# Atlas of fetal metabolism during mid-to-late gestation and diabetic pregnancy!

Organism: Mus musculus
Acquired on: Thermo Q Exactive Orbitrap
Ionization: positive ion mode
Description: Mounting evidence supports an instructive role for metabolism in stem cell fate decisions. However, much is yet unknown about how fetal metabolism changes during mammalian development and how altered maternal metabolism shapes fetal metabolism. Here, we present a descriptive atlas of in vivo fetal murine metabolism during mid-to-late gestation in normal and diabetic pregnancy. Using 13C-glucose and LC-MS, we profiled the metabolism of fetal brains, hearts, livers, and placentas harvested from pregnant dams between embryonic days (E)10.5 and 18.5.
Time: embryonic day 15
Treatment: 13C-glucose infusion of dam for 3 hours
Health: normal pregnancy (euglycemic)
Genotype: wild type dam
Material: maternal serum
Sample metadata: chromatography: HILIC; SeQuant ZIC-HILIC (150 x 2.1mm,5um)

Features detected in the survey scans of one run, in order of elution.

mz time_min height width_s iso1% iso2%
352.1692 5.60 2.7e4 16 - -
167.0908 5.60 2.1e4 28 - -
96.0677 5.60 1.9e4 19 - -
170.1231 5.60 1.9e4 19 - -
240.1080 5.66 1.5e5 19 - -
119.0831 5.66 1.1e5 19 - -
170.0671 5.66 7.5e4 28 - -
170.0843 5.66 5.8e4 37 - -
170.0858 5.66 5.3e4 16 - -
162.0494 5.66 4.3e4 25 - -
162.0214 5.66 3.8e4 66 - -
212.0525 5.66 3.6e4 44 - -
212.0756 5.66 2.6e4 22 - -
188.0910 5.66 2.5e4 50 - -
212.1353 5.66 2.5e4 40 - -
923.9055 5.66 2.0e4 16 - -
104.0829 5.66 1.8e4 22 - -
192.1222 5.66 1.8e4 22 - -
170.0786 5.66 1.7e4 16 - -
212.0128 5.71 1.0e5 65 - -
170.0340 5.71 8.5e4 31 - -
320.1589 5.71 8.3e4 16 - -
923.5719 5.71 4.7e4 25 - -
923.4613 5.71 4.3e4 31 89 -
923.3502 5.71 4.3e4 19 - -
831.3152 5.71 4.1e4 19 - -
924.0177 5.71 3.9e4 22 - -
290.1332 5.71 3.8e4 16 - -
170.1521 5.71 2.9e4 41 - -
130.0462 5.71 2.7e4 22 - -
171.0988 5.71 2.6e4 84 - -
216.1221 5.71 2.2e4 34 - -
403.1805 5.71 1.8e4 16 - -
113.0347 5.71 1.6e4 22 - -
224.1119 5.76 1.8e5 63 - -
118.1190 5.76 1.6e5 12 - -
116.0786 5.76 1.2e5 19 - -
116.0629 5.76 9.9e4 41 - -
212.0625 5.76 8.9e4 50 - -
316.1139 5.76 8.6e4 19 - -
337.1588 5.76 7.7e4 22 - -
212.1739 5.76 5.5e4 75 - -
381.1782 5.76 4.5e4 22 - -
245.1485 5.76 3.6e4 28 - -
230.1321 5.76 3.3e4 22 - -
871.5249 5.76 3.1e4 25 142 -
276.1252 5.76 2.8e4 28 - -
204.1409 5.76 1.9e4 37 - -
180.1588 5.76 1.8e4 56 - -
116.0874 5.81 2.3e5 16 - -
116.0650 5.81 1.7e5 25 - -
116.0615 5.81 1.5e5 22 - -
160.0963 5.81 1.4e5 47 - -
173.0913 5.81 9.2e4 47 - -
117.1068 5.81 6.3e4 28 - -
160.0339 5.81 4.6e4 22 - -
262.1381 5.81 4.3e4 19 - -
113.1075 5.81 3.8e4 25 - -
246.0937 5.81 3.2e4 28 - -
170.1134 5.81 3.0e4 25 - -
154.0259 5.81 2.5e4 13 - -
397.3408 5.81 1.8e4 16 - -
250.1385 5.87 2.4e5 28 15 -
211.1044 5.87 1.0e5 25 - -
731.2363 5.87 8.7e4 25 61 -
354.2006 5.87 8.0e4 31 21 -
133.0786 5.87 6.2e4 35 - -
309.1462 5.87 4.1e4 34 - -
245.1235 5.87 3.3e4 19 - -
107.8423 5.87 2.7e4 22 - -
498.2785 5.87 2.6e4 22 - -
155.1061 5.87 2.5e4 110 - -
302.1583 5.87 2.2e4 22 - -
236.1485 5.87 2.1e4 19 - -
969.3596 5.87 1.9e4 19 - -
116.0889 5.92 1.8e5 16 - -
133.0193 5.92 1.0e5 25 - -
286.1747 5.92 7.8e4 38 - -
968.2498 5.92 7.3e4 31 - -
182.1089 5.92 7.3e4 13 - -
227.1378 5.92 6.2e4 32 - -
972.0343 5.92 5.4e4 54 - -
873.1289 5.92 4.1e4 25 - -
748.2264 5.92 3.8e4 35 - -
133.0395 5.92 3.7e4 22 - -
217.1174 5.92 3.2e4 28 - -
115.0173 5.92 2.9e4 19 - -
90.0916 5.92 2.5e4 161 - -
382.1242 5.92 2.3e4 13 - -
168.0683 5.92 2.3e4 65 - -
147.0435 5.97 1.6e5 25 - -
123.0438 5.97 1.2e5 28 - -
182.0146 5.97 9.5e4 32 - -
219.1330 5.97 6.8e4 38 - -
297.1433 5.97 6.1e4 19 - -
182.0885 5.97 5.9e4 38 - -
871.8248 5.97 5.7e4 41 - -
182.1474 5.97 5.3e4 35 - -
220.0362 5.97 4.1e4 35 - -
797.2461 5.97 4.0e4 32 - -
